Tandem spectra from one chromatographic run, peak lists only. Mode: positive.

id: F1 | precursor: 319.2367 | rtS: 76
# mass int
134.977 4.7
162.973 100.0
164.967 9.2
167.978 5.0
180.983 14.5
182.984 4.9
240.987 61.0
241.987 10.3
281.158 5.6
297.057 4.8
$$$$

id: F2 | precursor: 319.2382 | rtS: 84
# mass int
162.974 100.0
164.975 5.7
168.061 4.7
180.984 12.9
240.096 4.6
240.987 52.3
241.986 8.9
242.984 8.7
258.994 6.8
266.913 4.7
$$$$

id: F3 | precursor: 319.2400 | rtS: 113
# mass int
162.974 89.5
164.968 15.0
175.033 9.5
180.985 26.0
240.987 100.0
241.993 12.0
242.984 10.1
250.976 8.7
258.996 17.2
295.101 9.1
$$$$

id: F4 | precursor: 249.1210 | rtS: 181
# mass int
114.938 65.8
119.086 100.0
133.088 67.1
148.117 73.2
154.027 67.1
162.050 81.7
177.056 68.3
207.935 65.8
209.126 67.1
247.128 86.6
$$$$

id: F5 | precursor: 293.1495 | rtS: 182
# mass int
123.023 29.0
160.082 25.2
160.132 100.0
169.069 27.6
187.009 26.6
254.116 25.7
265.089 27.6
273.147 36.9
291.152 27.6
291.182 29.4
$$$$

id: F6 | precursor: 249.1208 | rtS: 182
# mass int
109.103 73.9
129.091 100.0
133.044 53.7
147.104 46.3
157.060 46.3
168.993 55.2
178.024 44.8
198.070 48.5
233.135 60.4
247.135 80.5
$$$$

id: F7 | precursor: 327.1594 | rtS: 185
# mass int
191.107 15.9
199.167 15.9
213.073 62.9
223.094 100.0
251.122 20.4
265.136 17.2
275.203 19.3
307.161 16.7
325.160 44.6
325.190 34.7
$$$$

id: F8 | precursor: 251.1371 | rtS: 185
# mass int
109.058 14.5
130.159 14.3
162.979 19.7
184.052 37.4
213.086 15.3
214.057 14.3
235.139 28.1
237.163 16.1
249.111 100.0
249.146 49.4
$$$$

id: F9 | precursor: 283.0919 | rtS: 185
# mass int
162.972 14.0
175.115 13.8
180.037 13.1
213.138 13.1
214.052 13.1
235.102 13.5
239.088 100.0
281.096 18.5
281.137 55.4
281.208 16.1
$$$$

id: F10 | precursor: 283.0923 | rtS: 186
# mass int
177.043 10.9
205.049 10.9
205.072 11.1
221.158 11.1
239.088 100.0
240.082 13.2
247.097 11.5
280.124 11.9
281.100 12.1
281.136 53.6
$$$$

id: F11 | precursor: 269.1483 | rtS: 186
# mass int
93.086 40.6
123.116 53.8
145.098 60.6
153.021 40.0
167.038 81.2
176.042 78.7
189.124 41.3
225.226 44.4
267.121 85.6
267.159 100.0
$$$$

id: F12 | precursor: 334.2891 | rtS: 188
# mass int
109.100 87.0
127.116 36.6
133.115 36.6
147.116 64.6
151.117 36.0
161.977 35.4
175.147 36.6
187.151 44.1
255.119 100.0
303.157 55.9
$$$$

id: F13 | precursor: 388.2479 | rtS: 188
# mass int
156.019 73.8
189.089 100.0
209.132 79.8
222.116 69.1
238.090 76.2
254.060 64.3
287.166 72.6
356.213 64.3
385.302 64.3
386.092 64.3
$$$$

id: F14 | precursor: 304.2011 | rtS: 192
# mass int
109.067 10.6
131.089 10.8
185.936 12.3
213.110 11.3
227.125 100.0
228.125 15.8
229.125 13.7
230.118 11.9
261.088 11.3
263.163 16.0
$$$$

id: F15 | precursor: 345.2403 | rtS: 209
# mass int
185.115 51.1
190.100 38.8
221.070 41.0
226.087 42.4
253.165 38.8
265.105 46.0
269.096 68.4
279.232 42.4
323.139 43.2
343.212 100.0
$$$$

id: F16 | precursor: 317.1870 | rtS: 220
# mass int
101.945 16.8
119.084 19.8
162.973 92.6
180.983 28.7
193.123 17.6
234.050 16.1
240.987 100.0
257.187 18.6
297.187 22.5
315.223 64.4
$$$$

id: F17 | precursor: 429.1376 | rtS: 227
# mass int
149.023 30.2
193.051 58.1
194.058 33.4
237.076 39.2
341.060 41.1
353.174 38.8
359.076 35.3
385.090 100.0
386.097 46.9
427.261 27.1
$$$$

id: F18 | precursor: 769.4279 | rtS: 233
# mass int
179.101 10.1
275.097 10.3
355.195 27.4
356.186 27.8
405.062 11.9
437.194 100.0
438.196 42.9
438.308 11.0
449.273 10.8
767.319 11.2
$$$$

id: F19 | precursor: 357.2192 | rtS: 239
# mass int
82.019 22.9
235.132 32.4
239.127 28.9
242.105 21.7
298.967 24.5
309.174 20.6
319.191 23.7
327.223 21.7
340.128 28.5
355.188 100.0
$$$$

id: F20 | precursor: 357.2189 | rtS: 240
# mass int
97.075 15.1
121.099 16.3
149.107 18.6
239.126 26.3
252.985 15.1
271.124 15.4
294.162 26.0
341.209 20.0
355.187 100.0
355.248 38.0
$$$$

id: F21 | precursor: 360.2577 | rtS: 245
# mass int
103.049 51.1
135.118 51.1
159.117 73.4
177.101 54.3
214.133 51.1
217.114 63.8
231.070 51.1
291.163 53.2
330.739 64.9
358.206 100.0
$$$$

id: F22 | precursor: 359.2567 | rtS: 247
# mass int
103.037 17.4
139.113 19.3
149.102 17.1
196.112 16.5
216.109 18.7
233.138 16.8
238.166 16.5
291.190 15.6
322.246 15.9
357.202 100.0
$$$$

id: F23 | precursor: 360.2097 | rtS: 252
# mass int
145.100 71.0
178.104 71.0
182.070 84.0
225.047 79.7
250.084 71.0
273.030 71.0
287.038 71.0
313.679 71.0
342.231 75.3
358.203 100.0
$$$$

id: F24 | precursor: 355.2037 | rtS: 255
# mass int
139.136 52.0
140.144 100.0
149.095 33.8
167.085 31.2
173.893 31.2
177.027 32.5
197.138 31.2
227.172 31.8
297.170 45.5
312.148 31.8
$$$$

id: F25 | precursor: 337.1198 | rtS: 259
# mass int
90.041 24.4
121.084 27.8
153.090 24.4
181.142 25.9
215.992 26.4
259.286 26.4
277.144 25.4
309.177 25.9
335.143 43.8
335.222 100.0
$$$$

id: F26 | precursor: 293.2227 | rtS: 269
# mass int
160.135 56.9
176.950 31.3
208.986 30.8
235.099 32.3
273.183 41.5
273.214 31.8
275.198 76.4
277.185 58.5
291.168 32.3
291.194 100.0
$$$$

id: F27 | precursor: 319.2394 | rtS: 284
# mass int
135.116 10.8
147.097 13.4
235.105 23.9
243.174 11.5
253.108 18.2
275.162 12.7
282.005 13.6
299.199 16.5
302.258 12.7
317.207 100.0
$$$$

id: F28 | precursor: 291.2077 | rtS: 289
# mass int
171.113 81.7
223.109 47.0
224.930 51.3
232.958 51.3
234.135 54.8
249.184 48.7
273.176 70.4
273.221 57.4
275.196 68.7
289.172 100.0
$$$$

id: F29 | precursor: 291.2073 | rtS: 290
# mass int
107.088 53.5
133.102 59.3
160.134 57.0
249.031 67.5
249.112 58.1
255.167 53.5
273.221 86.1
275.199 94.2
289.144 100.0
289.172 77.9
$$$$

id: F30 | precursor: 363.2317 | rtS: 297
# mass int
152.947 75.0
185.997 75.0
190.841 73.2
224.936 87.5
254.132 76.8
286.892 78.6
342.142 100.0
347.185 83.9
357.055 83.9
361.238 78.6
$$$$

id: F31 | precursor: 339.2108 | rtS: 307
# mass int
229.007 23.6
234.119 23.1
235.095 24.0
253.095 24.0
277.181 36.4
283.088 35.5
311.925 24.0
323.197 40.4
337.104 100.0
337.232 48.0
$$$$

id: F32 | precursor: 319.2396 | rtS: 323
# mass int
109.102 24.3
157.105 42.5
162.976 34.9
169.107 26.1
187.111 40.7
242.284 100.0
275.192 34.0
299.190 25.7
301.214 77.9
317.211 42.0
$$$$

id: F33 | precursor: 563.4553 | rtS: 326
# mass int
127.075 9.2
179.063 11.8
279.193 16.1
281.153 10.1
291.198 17.1
292.195 11.3
293.210 100.0
294.213 18.7
523.204 8.5
560.750 8.5
$$$$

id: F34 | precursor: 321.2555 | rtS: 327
# mass int
141.067 12.6
242.286 28.9
273.237 13.0
281.189 13.5
301.212 30.9
302.214 17.8
311.188 19.8
319.131 25.0
319.189 26.1
319.224 100.0
$$$$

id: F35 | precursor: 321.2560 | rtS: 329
# mass int
109.099 14.4
150.149 13.1
151.136 13.1
180.991 13.1
219.088 13.1
242.287 33.3
245.055 14.2
255.214 15.0
297.124 16.3
319.226 100.0
$$$$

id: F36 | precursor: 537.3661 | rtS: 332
# mass int
160.112 52.8
171.064 100.0
202.083 48.3
217.066 47.2
279.204 50.6
379.917 49.5
416.500 74.2
488.188 46.1
494.749 47.2
535.244 52.8
$$$$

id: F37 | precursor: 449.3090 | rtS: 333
# mass int
134.061 62.0
161.053 60.8
180.090 60.8
207.131 57.0
230.894 55.7
279.234 59.5
325.166 76.0
337.168 100.0
377.427 57.0
401.189 79.8
$$$$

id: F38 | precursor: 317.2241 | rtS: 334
# mass int
151.082 38.8
209.124 31.6
219.200 30.9
260.150 34.2
275.991 29.6
287.165 30.3
289.680 32.9
299.204 59.9
301.221 43.4
315.227 100.0
$$$$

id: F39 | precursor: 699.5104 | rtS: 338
# mass int
216.088 3.9
250.307 4.0
337.194 4.0
361.234 100.0
361.280 4.5
362.238 22.4
363.204 4.4
363.244 10.9
375.150 4.7
398.996 3.9
$$$$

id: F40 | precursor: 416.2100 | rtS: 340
# mass int
179.021 18.7
180.110 40.6
227.130 26.6
244.073 100.0
266.960 17.8
278.178 23.1
302.144 17.5
317.208 26.9
319.190 24.1
337.220 28.1
$$$$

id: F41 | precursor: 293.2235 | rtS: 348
# mass int
113.097 45.7
119.088 40.6
126.108 40.6
147.118 100.0
160.135 73.2
171.100 50.0
179.145 42.0
277.217 53.6
291.153 53.6
291.192 97.8
$$$$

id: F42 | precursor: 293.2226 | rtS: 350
# mass int
113.095 52.7
125.100 32.5
133.073 31.9
146.104 35.6
163.148 38.0
167.109 32.5
251.732 33.7
273.214 48.5
277.215 100.0
291.192 86.5
$$$$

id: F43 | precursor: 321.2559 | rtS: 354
# mass int
125.135 26.2
137.064 23.6
169.102 24.0
248.114 23.1
263.233 32.3
301.218 30.1
303.235 38.0
305.213 25.3
315.185 22.7
319.222 100.0
$$$$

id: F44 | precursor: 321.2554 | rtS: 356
# mass int
120.091 62.9
189.173 57.3
198.992 57.3
203.141 57.3
245.089 58.4
277.093 87.6
283.206 56.2
303.229 85.4
304.238 100.0
319.225 93.3
$$$$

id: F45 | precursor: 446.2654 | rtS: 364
# mass int
135.060 83.9
161.096 79.1
163.151 80.7
180.058 88.7
263.196 80.7
336.157 79.1
366.168 100.0
383.151 85.5
399.238 85.5
422.909 88.7
$$$$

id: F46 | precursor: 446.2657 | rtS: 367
# mass int
119.042 58.9
133.088 60.0
161.097 75.6
165.053 74.4
282.152 58.9
311.173 61.1
388.025 67.8
410.260 100.0
419.083 65.5
443.277 88.9
$$$$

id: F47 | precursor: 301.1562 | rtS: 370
# mass int
105.069 62.7
123.115 60.3
135.055 63.9
135.117 100.0
197.132 83.1
206.133 86.7
229.170 57.8
253.038 54.2
284.171 59.0
299.313 57.8
$$$$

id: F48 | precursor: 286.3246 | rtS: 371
# mass int
90.976 39.4
127.154 47.2
146.116 29.9
162.973 44.1
179.140 30.7
198.888 33.9
217.040 29.9
220.934 40.2
251.092 49.6
284.296 100.0
$$$$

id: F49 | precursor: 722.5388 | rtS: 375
# mass int
247.215 88.5
265.185 86.5
282.905 94.2
295.227 100.0
340.216 86.5
380.279 80.8
385.168 84.6
386.994 80.8
627.009 82.7
701.250 80.8
$$$$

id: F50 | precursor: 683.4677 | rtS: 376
# mass int
226.949 86.9
249.031 81.9
325.216 88.5
337.107 83.6
349.232 100.0
367.091 85.3
459.206 93.4
597.310 86.9
679.451 88.5
680.458 93.4
$$$$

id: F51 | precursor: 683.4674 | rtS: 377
# mass int
214.926 91.5
233.186 78.0
329.238 72.9
333.074 72.9
353.724 84.7
372.167 76.3
380.298 100.0
475.134 74.6
504.224 84.7
611.031 72.9
$$$$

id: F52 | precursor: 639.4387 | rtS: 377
# mass int
277.140 81.4
288.925 76.3
301.145 81.4
462.261 79.7
473.219 81.4
482.053 78.0
513.278 100.0
565.374 86.4
611.794 84.8
615.259 78.0
$$$$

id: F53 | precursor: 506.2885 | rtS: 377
# mass int
138.088 41.4
164.105 100.0
167.089 30.9
192.100 88.3
288.932 32.7
348.890 32.7
381.187 37.7
398.293 35.2
414.460 37.7
487.249 32.1
$$$$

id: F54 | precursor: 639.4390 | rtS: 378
# mass int
199.093 79.1
255.176 82.1
261.108 100.0
287.145 68.6
325.233 79.1
525.281 73.1
594.928 70.1
617.823 74.6
633.769 70.1
636.416 88.0
$$$$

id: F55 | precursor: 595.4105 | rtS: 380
# mass int
139.077 50.0
215.129 47.8
228.159 47.8
258.164 47.8
347.196 57.6
364.289 54.4
429.656 44.6
463.206 48.9
509.261 71.7
510.265 100.0
$$$$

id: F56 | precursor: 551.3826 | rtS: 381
# mass int
111.116 52.2
175.043 54.3
230.105 55.4
287.151 53.3
379.118 58.7
450.923 57.6
460.811 53.3
465.257 100.0
527.515 53.3
548.406 64.1
$$$$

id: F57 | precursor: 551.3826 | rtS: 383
# mass int
156.075 83.1
186.122 63.9
196.139 72.3
199.094 100.0
270.043 63.9
329.104 66.3
375.265 66.3
428.181 81.9
473.340 66.3
527.496 66.3
$$$$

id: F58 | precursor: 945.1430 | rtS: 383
# mass int
219.094 7.9
447.068 98.9
448.071 28.4
449.066 63.4
450.066 13.9
483.044 87.3
484.047 28.0
485.040 100.0
486.042 17.6
487.041 41.7
$$$$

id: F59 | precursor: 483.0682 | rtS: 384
# mass int
171.025 18.5
179.069 13.5
291.231 15.5
447.065 100.0
448.069 30.4
449.066 45.2
450.077 14.3
450.263 12.3
452.260 25.6
454.251 14.5
$$$$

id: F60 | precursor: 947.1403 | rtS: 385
# mass int
447.068 68.8
448.068 16.5
449.063 100.0
450.068 16.6
483.043 94.6
484.047 21.6
485.040 89.0
486.044 23.9
487.038 42.5
488.037 14.0
$$$$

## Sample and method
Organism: Cyanobacteria
MS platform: maXis
Study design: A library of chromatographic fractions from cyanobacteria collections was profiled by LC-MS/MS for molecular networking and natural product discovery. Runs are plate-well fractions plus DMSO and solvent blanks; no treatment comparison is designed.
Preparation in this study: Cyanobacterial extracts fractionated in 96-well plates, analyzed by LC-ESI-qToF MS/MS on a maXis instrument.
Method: LC-ESI-qToF MS/MS, maXis
Dataset: Cyanobacteria
MassIVE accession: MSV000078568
